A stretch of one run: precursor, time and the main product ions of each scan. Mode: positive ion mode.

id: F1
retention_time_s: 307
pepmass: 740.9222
mzs: [95.0510, 111.0433, 117.0873, 133.0861, 155.0677, 173.0822, 177.1102, 199.0959, 205.1035, 270.1820, 305.1553, 331.1792, 349.1810, 419.2191, 433.2052, 437.2361, 457.1173, 481.2567, 521.2673, 569.3175, 593.3124, 739.3463]
intensities: [30, 30, 32, 100, 31, 29, 58, 42, 40, 28, 55, 32, 55, 32, 36, 40, 36, 53, 31, 39, 33, 32]

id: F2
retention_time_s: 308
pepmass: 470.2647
mzs: [89.0652, 139.1660, 147.0590, 148.0728, 162.1821, 166.0861, 180.1044, 187.1081, 197.1275, 198.1284, 199.1814, 201.0432, 205.0852, 223.1436, 229.1596, 254.1095, 313.2054, 345.1803, 346.1815, 348.1236, 437.2405, 470.2668]
intensities: [12, 12, 12, 13, 13, 36, 16, 19, 15, 15, 15, 12, 11, 17, 16, 16, 12, 100, 21, 11, 12, 52]

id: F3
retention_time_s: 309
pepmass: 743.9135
mzs: [99.0430, 111.0469, 131.0709, 133.0856, 137.0599, 155.0719, 173.0837, 177.1128, 199.1021, 201.1222, 217.1059, 261.1305, 327.1963, 331.1788, 349.1863, 363.0827, 371.2181, 420.2127, 481.2610, 525.8467, 740.3969, 741.3619]
intensities: [40, 51, 45, 100, 58, 71, 50, 41, 56, 42, 42, 44, 60, 64, 46, 42, 40, 40, 70, 40, 98, 54]

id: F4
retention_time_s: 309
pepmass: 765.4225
mzs: [101.0635, 113.0605, 133.0871, 156.0743, 166.0874, 167.0352, 177.1118, 331.1776, 343.1569, 349.1787, 375.2057, 393.2054, 437.2278, 447.1805, 453.2624, 463.2649, 481.2548, 525.3127, 762.4059, 762.9019, 763.8840, 765.4130]
intensities: [9, 8, 21, 8, 10, 8, 17, 8, 8, 8, 12, 10, 11, 9, 9, 8, 14, 10, 19, 11, 9, 100]

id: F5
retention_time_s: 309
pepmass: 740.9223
mzs: [113.0583, 120.0843, 131.0715, 133.0884, 134.0830, 137.0577, 155.0733, 156.0768, 166.0956, 177.1135, 209.1085, 279.0972, 282.2139, 287.1505, 300.1529, 312.1502, 375.1941, 393.2041, 525.2881, 593.3358, 625.1792, 739.3106]
intensities: [37, 38, 36, 100, 33, 32, 57, 30, 28, 75, 29, 26, 31, 44, 31, 26, 31, 39, 41, 28, 26, 27]

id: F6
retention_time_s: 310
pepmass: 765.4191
mzs: [99.0453, 133.0874, 134.0917, 155.0712, 156.0772, 177.1137, 221.1348, 244.1254, 287.1458, 305.1534, 327.1172, 349.1785, 393.2039, 437.3190, 481.2548, 525.2789, 609.3229, 648.3611, 762.4056, 762.9015, 763.3998, 765.4180]
intensities: [11, 13, 10, 12, 7, 6, 11, 9, 6, 8, 5, 12, 6, 6, 6, 8, 7, 6, 11, 16, 6, 100]

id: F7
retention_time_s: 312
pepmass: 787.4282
mzs: [133.0876, 157.0844, 173.0837, 175.0962, 181.0854, 217.1649, 265.1431, 283.1098, 305.1546, 307.1615, 327.1923, 331.1781, 349.1826, 437.2369, 482.1893, 629.3494, 741.3717, 784.4188, 784.9170, 785.4167, 785.7980, 787.4250]
intensities: [13, 10, 9, 12, 9, 7, 7, 9, 9, 7, 8, 7, 11, 7, 9, 7, 8, 22, 13, 17, 8, 100]

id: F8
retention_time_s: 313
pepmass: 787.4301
mzs: [133.0825, 143.0750, 155.0701, 173.0780, 177.1141, 187.1163, 221.1381, 235.0659, 245.1838, 282.1135, 393.2089, 435.2888, 437.2365, 479.2005, 481.2672, 566.7137, 592.4675, 755.7466, 768.2570, 784.9100, 785.4249, 787.4321]
intensities: [26, 17, 31, 16, 22, 13, 18, 12, 14, 12, 19, 13, 13, 13, 24, 12, 13, 12, 15, 27, 22, 100]

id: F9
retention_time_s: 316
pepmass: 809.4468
mzs: [111.0438, 129.1028, 133.0876, 155.0704, 159.0974, 171.1136, 177.1134, 186.1172, 229.1501, 285.1096, 305.1542, 499.1016, 521.2845, 538.6453, 613.3494, 637.3313, 735.0867, 743.4097, 806.9174, 807.4398, 807.8226, 809.4433]
intensities: [24, 22, 32, 35, 17, 15, 15, 21, 19, 15, 20, 15, 17, 15, 25, 16, 16, 16, 31, 18, 27, 100]

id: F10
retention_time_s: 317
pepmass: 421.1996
mzs: [126.0901, 141.1035, 167.0747, 179.0739, 180.0811, 187.1045, 190.0625, 192.0740, 196.0772, 205.0770, 206.0827, 207.0917, 207.1324, 208.0929, 209.0983, 235.0959, 236.1247, 295.1445, 296.1480, 297.1570, 350.2184, 357.2080]
intensities: [6, 4, 4, 6, 12, 6, 8, 4, 5, 9, 11, 100, 10, 8, 7, 14, 4, 54, 15, 4, 4, 4]

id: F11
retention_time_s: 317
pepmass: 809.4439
mzs: [131.0684, 133.0842, 141.0535, 155.0697, 177.0563, 177.1129, 217.1055, 221.1425, 315.1247, 316.1678, 341.1402, 416.1048, 514.1567, 547.9302, 569.3292, 763.3399, 806.3937, 806.9301, 807.2349, 807.4219, 807.4715, 809.4418]
intensities: [23, 55, 42, 41, 24, 29, 26, 30, 24, 28, 25, 26, 24, 23, 27, 25, 24, 25, 26, 30, 29, 100]

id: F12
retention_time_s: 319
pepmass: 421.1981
mzs: [130.0670, 136.0741, 141.1049, 169.0980, 179.1228, 180.0770, 181.0771, 190.0632, 206.0840, 207.0921, 208.0958, 236.0962, 275.1231, 289.1312, 295.1426, 295.1927, 296.1489, 331.2078, 332.1159, 339.0563, 412.0641, 413.1786]
intensities: [10, 7, 9, 10, 7, 13, 9, 18, 14, 100, 24, 10, 7, 7, 35, 7, 9, 8, 9, 7, 7, 7]

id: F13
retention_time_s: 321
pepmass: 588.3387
mzs: [120.0460, 120.0798, 129.1022, 164.0877, 173.1270, 199.1059, 213.1541, 215.1360, 263.1719, 283.0560, 332.1121, 343.1635, 344.1687, 429.2024, 437.2304, 464.2083, 465.2148, 466.2278, 467.2344, 468.2501, 469.2505, 482.2778]
intensities: [7, 7, 16, 6, 23, 6, 6, 7, 8, 6, 6, 100, 47, 6, 8, 6, 6, 7, 13, 10, 8, 8]

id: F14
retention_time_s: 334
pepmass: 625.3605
mzs: [155.0683, 196.0926, 287.1319, 301.1564, 343.1640, 344.1706, 345.1743, 415.9700, 467.2415, 468.2491, 469.2527, 470.2506, 475.9937, 477.9833, 500.2757, 540.0087, 541.0067, 558.0175, 593.3334, 594.3336, 622.0286, 623.0318]
intensities: [6, 8, 6, 6, 16, 24, 10, 7, 6, 53, 32, 8, 7, 7, 7, 29, 8, 6, 39, 19, 100, 52]

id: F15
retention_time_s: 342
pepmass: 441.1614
mzs: [140.0500, 171.0702, 178.0695, 179.0663, 180.0790, 190.0652, 192.0758, 194.0673, 195.0874, 196.0747, 197.0785, 205.0738, 206.0845, 207.0922, 208.0932, 222.0799, 223.0868, 224.0901, 235.0984, 251.0918, 339.1557, 377.1334]
intensities: [6, 7, 7, 5, 11, 5, 9, 9, 6, 16, 6, 6, 10, 58, 13, 8, 100, 40, 8, 11, 7, 6]

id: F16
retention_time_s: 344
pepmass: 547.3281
mzs: [126.0920, 168.1024, 180.0953, 213.1343, 225.1382, 253.1712, 271.1459, 272.1511, 272.2005, 273.1555, 290.1246, 296.1704, 297.1580, 298.1669, 299.1707, 303.1709, 397.2188, 420.2209, 422.2433, 423.2458, 424.2550, 547.3287]
intensities: [6, 4, 7, 4, 6, 6, 11, 35, 5, 9, 4, 4, 40, 100, 25, 5, 4, 4, 48, 17, 8, 38]

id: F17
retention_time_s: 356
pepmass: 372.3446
mzs: [107.0850, 119.0875, 134.1057, 145.0979, 147.0672, 159.1061, 193.9787, 200.0862, 200.1762, 216.1913, 235.1668, 236.0650, 245.0613, 254.1508, 258.1273, 270.0756, 308.1386, 318.2342, 330.9758, 332.2500, 355.2583, 372.3464]
intensities: [8, 9, 7, 10, 6, 7, 7, 7, 8, 15, 7, 6, 7, 7, 7, 7, 7, 6, 6, 7, 8, 100]

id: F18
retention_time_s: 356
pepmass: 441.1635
mzs: [167.0743, 178.0791, 180.0808, 190.0652, 191.0677, 192.0779, 193.0823, 205.0760, 206.0859, 207.0910, 208.0940, 223.0876, 235.0961, 236.1008, 258.1000, 259.0768, 322.1393, 339.1617, 346.0962, 360.1283, 375.1425, 377.1341]
intensities: [4, 6, 16, 9, 6, 16, 6, 8, 13, 100, 26, 6, 17, 5, 8, 5, 4, 11, 5, 4, 8, 6]

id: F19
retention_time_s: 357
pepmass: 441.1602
mzs: [169.0511, 171.0505, 180.0788, 181.0816, 190.0626, 192.0810, 196.0767, 205.0726, 206.0833, 207.0909, 208.0940, 223.0867, 231.1480, 235.0975, 245.0990, 258.1039, 322.1332, 339.1610, 346.1043, 348.1044, 360.1251, 375.1394]
intensities: [6, 7, 23, 7, 7, 26, 5, 7, 13, 100, 27, 8, 5, 18, 5, 12, 8, 15, 5, 5, 7, 9]

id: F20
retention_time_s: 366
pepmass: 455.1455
mzs: [153.0683, 155.0715, 178.0775, 179.0818, 180.0805, 181.0833, 190.0654, 191.0705, 192.0728, 193.0938, 201.0427, 206.0843, 207.0917, 208.0940, 215.0681, 221.1243, 223.0871, 235.0966, 236.1004, 349.1049, 366.0734, 453.2894]
intensities: [9, 7, 10, 6, 18, 10, 18, 16, 5, 6, 6, 22, 100, 14, 7, 6, 6, 31, 7, 6, 5, 5]

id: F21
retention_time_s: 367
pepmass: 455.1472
mzs: [107.0503, 110.0731, 153.0682, 169.0658, 179.0856, 180.0790, 190.0656, 201.0546, 206.0504, 206.0810, 206.1171, 207.0901, 208.0960, 215.0688, 216.0772, 235.0965, 236.1011, 239.0663, 332.0978, 355.0760, 390.3393, 408.3232]
intensities: [11, 22, 8, 11, 10, 16, 10, 10, 9, 26, 8, 100, 12, 9, 8, 10, 11, 14, 10, 9, 8, 9]

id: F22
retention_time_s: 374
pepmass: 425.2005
mzs: [136.0657, 151.0275, 159.0158, 171.0723, 173.0223, 179.0776, 180.0810, 181.0819, 192.0779, 205.0784, 206.0847, 207.0898, 208.0929, 225.1674, 235.0941, 241.0872, 246.1592, 249.0995, 259.0840, 295.1888, 324.1524, 331.2104]
intensities: [9, 8, 9, 20, 8, 8, 21, 12, 17, 9, 8, 100, 23, 8, 26, 8, 8, 8, 10, 10, 9, 9]

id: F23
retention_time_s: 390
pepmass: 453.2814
mzs: [111.0836, 145.1009, 168.0809, 194.0723, 195.0913, 196.0743, 197.0775, 205.0754, 206.0624, 206.0762, 207.0621, 208.0674, 221.0694, 222.0768, 223.0861, 224.0907, 251.0929, 344.1700, 351.2502, 375.2502, 393.2541, 453.2806]
intensities: [5, 6, 24, 27, 15, 19, 8, 18, 8, 12, 5, 12, 5, 17, 100, 15, 42, 6, 17, 10, 12, 95]

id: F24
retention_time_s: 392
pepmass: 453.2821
mzs: [168.0807, 169.0649, 178.0674, 179.0669, 194.0722, 195.0894, 196.0745, 197.0772, 203.0576, 205.0778, 206.0591, 207.0671, 208.0629, 222.0786, 223.0859, 224.0892, 251.0921, 252.0974, 351.2474, 375.2462, 393.2576, 453.2817]
intensities: [12, 9, 8, 6, 23, 14, 35, 11, 7, 22, 16, 15, 7, 11, 100, 18, 36, 6, 7, 8, 8, 66]

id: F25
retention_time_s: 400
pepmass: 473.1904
mzs: [122.0556, 161.1319, 173.0952, 175.1496, 179.0826, 204.0955, 207.0903, 219.1028, 220.0925, 229.0707, 316.1591, 341.1351, 342.1335, 355.1398, 370.1547, 371.1495, 388.1698, 398.1529, 399.1653, 417.1711, 426.3058, 430.1613]
intensities: [23, 23, 20, 29, 24, 26, 58, 19, 29, 50, 19, 88, 23, 29, 96, 34, 19, 100, 30, 22, 25, 20]

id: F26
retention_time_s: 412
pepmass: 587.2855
mzs: [102.0671, 155.0699, 159.0759, 177.0604, 199.1060, 239.2506, 241.1267, 242.8614, 255.1389, 256.1542, 297.1181, 299.1397, 300.1412, 335.1038, 369.1170, 379.1427, 486.5434, 487.1366, 502.5634, 509.6550, 585.2652, 587.2818]
intensities: [13, 16, 12, 12, 20, 12, 15, 12, 16, 15, 23, 100, 21, 16, 12, 14, 12, 12, 12, 12, 21, 79]

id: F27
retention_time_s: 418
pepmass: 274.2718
mzs: [106.0860, 131.0843, 134.0918, 136.0415, 136.0786, 136.9286, 142.0793, 145.1042, 152.0404, 160.0978, 170.9498, 176.1212, 181.1582, 188.9719, 189.1038, 198.0639, 205.0936, 207.1054, 211.9883, 255.2291, 256.2589, 274.2723]
intensities: [10, 10, 12, 10, 13, 10, 12, 10, 10, 10, 11, 11, 10, 18, 12, 10, 10, 11, 14, 11, 13, 100]

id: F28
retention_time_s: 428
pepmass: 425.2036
mzs: [114.1082, 126.9662, 144.0265, 157.1022, 158.1197, 161.1318, 178.0710, 180.9684, 206.0805, 207.0901, 208.0940, 214.0250, 215.9866, 238.0622, 251.1114, 261.0962, 280.0675, 288.0271, 289.0806, 295.1960, 338.0759, 363.1622]
intensities: [16, 14, 13, 16, 29, 19, 13, 13, 23, 100, 22, 16, 14, 15, 13, 13, 14, 15, 13, 17, 13, 14]

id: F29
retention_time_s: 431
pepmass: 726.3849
mzs: [150.0892, 155.0710, 275.1726, 291.1130, 309.1189, 310.1375, 344.1690, 376.1980, 416.2043, 458.2148, 468.2436, 541.2781, 542.2817, 583.2874, 584.2916, 600.2789, 601.2975, 602.3057, 603.3078, 666.3743, 709.3685, 726.3814]
intensities: [21, 16, 20, 18, 26, 25, 23, 21, 18, 19, 21, 38, 16, 21, 15, 20, 44, 18, 18, 29, 21, 100]

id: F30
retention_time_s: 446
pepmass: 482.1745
mzs: [117.0335, 117.9298, 149.0973, 159.1223, 173.1390, 184.9772, 189.1282, 232.1070, 241.1914, 249.0993, 270.1388, 271.1428, 282.1404, 287.1575, 291.0338, 359.2256, 385.1661, 403.1946, 421.1755, 452.1962, 464.1678, 482.1737]
intensities: [13, 15, 12, 13, 12, 12, 13, 14, 13, 14, 64, 35, 29, 14, 12, 12, 16, 13, 16, 12, 21, 100]

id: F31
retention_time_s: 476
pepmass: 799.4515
mzs: [309.2550, 310.2614, 331.1353, 337.2516, 355.2645, 373.2729, 374.2706, 391.2841, 392.2931, 393.2857, 407.2480, 409.1755, 409.2393, 409.3163, 410.1781, 411.1771, 411.2501, 412.2478, 413.2669, 414.2709, 431.2765, 437.1953]
intensities: [7, 4, 3, 3, 11, 17, 6, 19, 5, 3, 5, 100, 5, 3, 17, 4, 3, 3, 90, 10, 7, 4]

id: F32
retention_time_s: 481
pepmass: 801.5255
mzs: [119.0870, 177.0521, 179.0591, 369.1311, 373.2729, 391.1057, 391.2450, 391.2795, 392.2948, 409.1720, 410.1794, 411.2511, 412.2539, 413.2127, 413.2649, 414.2664, 415.2733, 429.2588, 431.2758, 437.1938, 438.1925, 439.2009]
intensities: [3, 6, 3, 4, 3, 3, 6, 4, 3, 14, 5, 100, 22, 3, 84, 12, 3, 3, 3, 27, 3, 3]

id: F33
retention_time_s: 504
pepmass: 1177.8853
mzs: [195.1375, 339.2688, 340.2721, 357.2790, 358.2824, 359.2850, 375.2899, 376.2905, 393.2976, 785.5942, 786.5942]
intensities: [2, 10, 2, 100, 31, 5, 15, 6, 2, 11, 7]

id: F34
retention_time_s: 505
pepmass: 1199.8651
mzs: [413.2675, 415.2822, 416.2843, 417.2883, 433.2924, 434.2958, 807.5742, 808.5797, 809.5753]
intensities: [6, 100, 32, 9, 15, 4, 15, 8, 3]

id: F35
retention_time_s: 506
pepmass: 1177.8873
mzs: [141.0550, 155.0718, 195.1430, 213.1131, 221.1548, 339.2766, 340.2770, 357.2794, 358.2800, 359.2855, 373.2758, 375.2878, 376.2876, 599.2844, 767.5734, 768.6025, 785.5132, 785.5863, 786.5064, 786.5887, 787.6105, 1096.4464]
intensities: [3, 9, 3, 3, 3, 4, 3, 100, 31, 5, 4, 20, 2, 3, 5, 3, 3, 7, 2, 5, 4, 3]

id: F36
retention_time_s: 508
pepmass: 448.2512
mzs: [107.0881, 119.0856, 120.0930, 121.1003, 131.0878, 132.0117, 133.0160, 133.1023, 143.0880, 145.1037, 146.0317, 157.0984, 159.1189, 169.0993, 185.1321, 186.0568, 192.0298, 342.2228, 388.2281, 402.2449, 403.2490, 448.2505]
intensities: [20, 16, 13, 13, 24, 100, 12, 24, 12, 17, 15, 16, 13, 14, 11, 12, 11, 12, 41, 48, 13, 52]

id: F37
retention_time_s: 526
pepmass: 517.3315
mzs: [109.0984, 139.0501, 140.0576, 175.0046, 184.0745, 195.1376, 201.0546, 211.9943, 213.1623, 320.1412, 328.1575, 333.1743, 341.2292, 389.2130, 396.1592, 415.3674, 449.2541, 459.3173, 467.1807, 470.6845, 515.3644, 517.3338]
intensities: [15, 100, 18, 15, 26, 14, 14, 15, 19, 14, 16, 14, 14, 17, 21, 15, 16, 14, 15, 18, 16, 53]

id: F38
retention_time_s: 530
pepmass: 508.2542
mzs: [149.0992, 153.0394, 165.0889, 169.9716, 182.0800, 192.0870, 204.0278, 205.1566, 229.1241, 267.1275, 296.2743, 346.2054, 350.2984, 373.2220, 392.2189, 401.2140, 448.2575, 448.4596, 449.2650, 462.2551, 476.2577, 476.7579]
intensities: [16, 34, 27, 17, 25, 16, 16, 18, 16, 30, 17, 18, 40, 18, 17, 19, 18, 16, 18, 23, 100, 34]

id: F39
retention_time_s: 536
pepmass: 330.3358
mzs: [98.9803, 99.0811, 104.0589, 105.0691, 134.0667, 144.9729, 151.0741, 156.0943, 161.0932, 161.1411, 163.0797, 175.0495, 187.1249, 193.1050, 199.8165, 199.9992, 221.2446, 241.1239, 253.1190, 254.0053, 278.0589, 330.3330]
intensities: [9, 9, 8, 9, 8, 9, 8, 8, 8, 12, 9, 8, 10, 9, 8, 9, 10, 8, 9, 10, 9, 100]

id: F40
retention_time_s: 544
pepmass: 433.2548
mzs: [107.0857, 124.0492, 133.0681, 135.0780, 141.0674, 144.1125, 147.1171, 165.0876, 170.0960, 175.1468, 178.9846, 189.0385, 215.1329, 273.2198, 274.2271, 306.7376, 308.2504, 331.2232, 333.2328, 352.7156, 355.2201, 433.2592]
intensities: [25, 11, 16, 13, 11, 12, 12, 14, 14, 12, 12, 12, 12, 12, 13, 12, 11, 12, 12, 12, 19, 100]

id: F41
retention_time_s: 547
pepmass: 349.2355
mzs: [95.0891, 98.9782, 109.0277, 130.0669, 137.0637, 147.1203, 149.1349, 157.0294, 163.0745, 171.1034, 194.0784, 216.0451, 239.1770, 243.1156, 265.1438, 267.1651, 269.0803, 275.1792, 289.2174, 307.2144, 325.1721, 349.2345]
intensities: [9, 9, 8, 10, 15, 10, 9, 10, 8, 10, 10, 10, 9, 10, 9, 10, 11, 9, 13, 9, 9, 100]

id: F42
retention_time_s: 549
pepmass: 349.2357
mzs: [95.0879, 98.9745, 119.0594, 126.1055, 135.1344, 157.0742, 175.1494, 176.0898, 182.1336, 184.0756, 192.1779, 211.9915, 221.1086, 223.1052, 240.1276, 257.1511, 267.1633, 283.1666, 291.1664, 317.2953, 347.2146, 349.2340]
intensities: [6, 11, 7, 6, 5, 6, 7, 6, 7, 6, 7, 6, 6, 6, 6, 6, 8, 7, 6, 6, 7, 100]

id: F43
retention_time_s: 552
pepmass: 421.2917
mzs: [119.0435, 119.9786, 135.0004, 149.0190, 149.1040, 168.1160, 180.0858, 184.0190, 191.0965, 207.0924, 257.1365, 279.1404, 307.1570, 322.2432, 343.1556, 344.2221, 353.2234, 357.1945, 395.6552, 405.2574, 419.2727, 421.2926]
intensities: [12, 12, 13, 12, 12, 12, 12, 13, 13, 15, 13, 12, 16, 12, 18, 12, 15, 13, 12, 12, 19, 100]

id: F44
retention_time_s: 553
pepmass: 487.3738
mzs: [125.0252, 133.1063, 157.8550, 164.9200, 167.0892, 173.0773, 173.1339, 189.0522, 191.1823, 192.1118, 206.9256, 225.1705, 235.1730, 237.1677, 241.2010, 268.1453, 290.8613, 331.2364, 428.1774, 431.1563, 435.3102, 487.3755]
intensities: [15, 10, 10, 10, 10, 13, 17, 10, 12, 10, 10, 10, 12, 10, 10, 10, 10, 10, 10, 10, 10, 100]

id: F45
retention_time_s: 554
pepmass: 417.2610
mzs: [95.0472, 133.0899, 135.0788, 135.1143, 139.0044, 145.0628, 163.1127, 185.1317, 189.0468, 189.1178, 237.2204, 264.1277, 268.1172, 269.1301, 294.8618, 298.2472, 315.2241, 324.1472, 331.2220, 361.2106, 361.2917, 417.2552]
intensities: [16, 16, 28, 16, 16, 34, 15, 20, 15, 15, 31, 17, 38, 29, 15, 16, 20, 19, 23, 16, 16, 100]

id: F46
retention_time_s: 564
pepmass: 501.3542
mzs: [120.9691, 159.1186, 165.0553, 182.0907, 187.1465, 213.1797, 215.0645, 221.1469, 267.2033, 283.8895, 302.0868, 302.2492, 305.1070, 317.2103, 337.2105, 353.6830, 378.9135, 445.1443, 459.2575, 499.3549, 499.3883, 501.3542]
intensities: [6, 6, 6, 7, 9, 6, 12, 7, 8, 6, 8, 6, 7, 6, 6, 7, 6, 6, 13, 8, 11, 100]

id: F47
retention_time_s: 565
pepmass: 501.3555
mzs: [128.1157, 150.9666, 164.8614, 169.0614, 177.1654, 200.1116, 229.0648, 268.1063, 275.1953, 276.0109, 298.0652, 327.2654, 345.2076, 350.1466, 363.1741, 374.2117, 375.2314, 376.1484, 459.2447, 499.3753, 499.4853, 501.3544]
intensities: [6, 6, 6, 6, 14, 7, 6, 7, 9, 6, 7, 6, 8, 7, 9, 7, 7, 6, 7, 9, 6, 100]

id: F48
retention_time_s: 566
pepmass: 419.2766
mzs: [128.1291, 144.9584, 145.0804, 171.1111, 173.1400, 184.0782, 189.1597, 191.1047, 219.1443, 227.0145, 286.1748, 313.2082, 327.1745, 331.2156, 358.2108, 359.2527, 361.2556, 371.2143, 375.2272, 386.4141, 417.2651, 419.2784]
intensities: [8, 8, 8, 7, 18, 7, 10, 7, 8, 7, 10, 9, 14, 12, 7, 13, 12, 9, 8, 9, 12, 100]

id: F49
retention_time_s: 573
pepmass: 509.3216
mzs: [107.0855, 117.1391, 165.0921, 173.1320, 176.1522, 177.0258, 183.1157, 185.1317, 187.1454, 191.1770, 245.1512, 293.2166, 299.2056, 337.2014, 337.2721, 353.6757, 367.2232, 423.0841, 452.2392, 465.3378, 507.3133, 509.3224]
intensities: [19, 14, 15, 17, 15, 13, 15, 23, 14, 18, 16, 12, 13, 16, 18, 13, 14, 16, 13, 18, 13, 100]

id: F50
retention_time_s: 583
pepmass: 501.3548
mzs: [109.0714, 131.0853, 135.0828, 177.1650, 184.1323, 197.0250, 202.0361, 207.9878, 233.1594, 256.9122, 271.1206, 276.6983, 305.1141, 309.1306, 314.0182, 337.2071, 351.7234, 413.2315, 432.2454, 435.2897, 499.3748, 501.3559]
intensities: [9, 10, 10, 14, 9, 9, 10, 9, 15, 9, 9, 11, 12, 10, 9, 13, 10, 15, 12, 9, 19, 100]

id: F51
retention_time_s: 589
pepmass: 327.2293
mzs: [95.0821, 107.0876, 122.0691, 131.0026, 150.1373, 151.1523, 153.0005, 163.1101, 179.0085, 185.1019, 192.8592, 201.1252, 201.1618, 237.1249, 239.1156, 252.0764, 254.1509, 267.0365, 278.1781, 325.1328, 325.2161, 327.2277]
intensities: [7, 8, 7, 7, 9, 8, 7, 7, 7, 7, 8, 7, 7, 7, 11, 7, 7, 8, 9, 7, 19, 100]

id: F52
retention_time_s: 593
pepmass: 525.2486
mzs: [81.9608, 109.0879, 142.9337, 155.0109, 158.9582, 165.1013, 188.9182, 235.1059, 323.0679, 327.2221, 337.1047, 355.2174, 371.3370, 425.2302, 426.2301, 452.2179, 453.2701, 454.2153, 471.3534, 495.7373, 497.2569, 525.2488]
intensities: [11, 12, 10, 10, 14, 10, 10, 11, 10, 10, 12, 16, 11, 16, 12, 10, 13, 13, 12, 10, 16, 100]

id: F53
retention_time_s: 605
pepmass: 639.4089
mzs: [134.0588, 152.0701, 214.7937, 301.1447, 307.2261, 308.2354, 319.2237, 320.2334, 327.2253, 341.2044, 342.2143, 343.1848, 343.2233, 344.2289, 352.1596, 353.1603, 353.2053, 361.2332, 363.2137, 364.2244, 375.1815, 639.4083]
intensities: [6, 6, 5, 5, 4, 6, 17, 8, 5, 35, 8, 5, 13, 4, 5, 5, 6, 6, 18, 6, 5, 100]

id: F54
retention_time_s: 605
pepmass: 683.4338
mzs: [133.0972, 161.1436, 167.1176, 235.0939, 258.1787, 271.1505, 305.2531, 319.2287, 341.1755, 350.1551, 351.1594, 353.1689, 368.1839, 385.2450, 389.2204, 389.2587, 390.2258, 391.2469, 537.4890, 545.7510, 602.8438, 683.4321]
intensities: [7, 6, 6, 7, 6, 6, 7, 16, 6, 8, 12, 7, 7, 6, 8, 6, 7, 8, 6, 6, 6, 100]

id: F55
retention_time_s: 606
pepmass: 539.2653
mzs: [146.1118, 147.0144, 162.9097, 166.0837, 175.1495, 177.1069, 183.1062, 201.1817, 243.1964, 257.1385, 263.2092, 296.1466, 327.1468, 349.2228, 350.1707, 354.0573, 354.1917, 435.2732, 480.2573, 498.6097, 537.2217, 539.2643]
intensities: [13, 13, 20, 19, 13, 13, 15, 15, 12, 12, 14, 15, 14, 12, 15, 12, 16, 12, 24, 14, 12, 100]

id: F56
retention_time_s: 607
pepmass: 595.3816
mzs: [143.1429, 158.0748, 239.1370, 279.2368, 280.2277, 291.1987, 293.2104, 297.2411, 301.1407, 302.1430, 307.2242, 319.2245, 320.2284, 321.1680, 321.2293, 353.1942, 435.2189, 517.3748, 551.2748, 552.2723, 553.2798, 595.3813]
intensities: [2, 2, 3, 18, 3, 2, 4, 4, 45, 6, 5, 100, 16, 3, 4, 3, 3, 3, 6, 3, 4, 59]

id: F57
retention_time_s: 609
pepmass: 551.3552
mzs: [121.1002, 199.0892, 407.2178, 409.2309, 435.2169, 451.2211, 461.1080, 465.2326, 465.3263, 466.2287, 467.2320, 481.2570, 509.2484, 510.2530, 523.2678, 525.2828, 526.2852, 534.2487, 535.2663, 536.2567, 538.2543, 551.3536]
intensities: [4, 4, 4, 6, 4, 6, 4, 5, 4, 6, 4, 7, 20, 10, 5, 16, 5, 4, 12, 7, 5, 100]

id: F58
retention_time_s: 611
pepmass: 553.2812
mzs: [177.1083, 407.1810, 409.2397, 421.2066, 437.2281, 452.2598, 453.2599, 465.2313, 466.2403, 479.2522, 481.2618, 509.2555, 510.2642, 511.2642, 524.2425, 525.2803, 526.2859, 535.2708, 536.2669, 551.2726, 551.3527, 553.2810]
intensities: [2, 2, 2, 2, 2, 2, 5, 3, 2, 3, 2, 7, 4, 4, 3, 7, 3, 4, 2, 2, 22, 100]

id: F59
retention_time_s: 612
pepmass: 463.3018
mzs: [107.0884, 135.1151, 137.0934, 147.1227, 149.1002, 157.0983, 165.0895, 173.9701, 199.1005, 202.8936, 215.0998, 235.0997, 249.1292, 263.1366, 331.0589, 337.1662, 345.2442, 351.2534, 378.1902, 403.0114, 419.2518, 463.3027]
intensities: [4, 6, 4, 4, 5, 5, 7, 4, 7, 4, 4, 4, 5, 4, 4, 7, 4, 5, 5, 4, 6, 100]

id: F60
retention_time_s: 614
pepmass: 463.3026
mzs: [95.0849, 105.0782, 119.0871, 131.1186, 133.1011, 147.0842, 156.0818, 199.1454, 201.0980, 201.1702, 205.1138, 213.0434, 216.0510, 225.1347, 227.9800, 233.2170, 236.1433, 241.0713, 261.0546, 380.3039, 433.2887, 463.3044]
intensities: [6, 5, 5, 7, 9, 5, 11, 5, 5, 5, 5, 7, 5, 5, 7, 5, 5, 5, 6, 6, 5, 100]

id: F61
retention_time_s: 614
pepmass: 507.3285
mzs: [98.9822, 107.0855, 109.1037, 135.8215, 140.0699, 140.0986, 173.0224, 176.9904, 206.0544, 231.1060, 253.1284, 287.1828, 293.2289, 339.2882, 353.2159, 363.6588, 368.2561, 371.1883, 441.1775, 443.3052, 501.1960, 507.3297]
intensities: [6, 8, 5, 6, 9, 5, 8, 6, 5, 5, 7, 5, 5, 8, 5, 5, 5, 5, 5, 5, 5, 100]

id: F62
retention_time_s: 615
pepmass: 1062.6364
mzs: [155.0680, 167.0636, 173.0748, 197.0222, 245.1314, 349.1372, 353.1598, 367.3414, 433.3137, 481.2444, 500.7468, 507.1814, 530.1773, 540.2897, 567.0367, 608.3052, 684.4117, 723.5305, 787.0662, 795.3411, 996.3912, 1062.6365]
intensities: [3, 2, 2, 2, 3, 3, 2, 2, 2, 2, 2, 2, 2, 2, 2, 3, 2, 2, 2, 2, 2, 100]

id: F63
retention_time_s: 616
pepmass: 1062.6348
mzs: [155.0694, 173.0774, 184.9587, 191.0225, 191.0500, 253.1191, 271.0961, 379.1925, 396.0226, 397.1039, 397.2758, 435.1307, 435.3479, 446.2316, 522.2708, 526.2988, 553.2796, 569.3112, 676.1479, 687.4836, 735.5032, 1062.6378]
intensities: [19, 4, 4, 4, 4, 4, 4, 4, 4, 4, 4, 4, 4, 4, 4, 4, 5, 4, 4, 6, 4, 100]

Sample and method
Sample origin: Homo sapiens
Mass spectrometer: maXis
Study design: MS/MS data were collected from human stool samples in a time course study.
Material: stool
Method: maXis instrument, MS/MS
Project: Human Stool Study from Human Stool
Tags: Human, Time Course, Stool
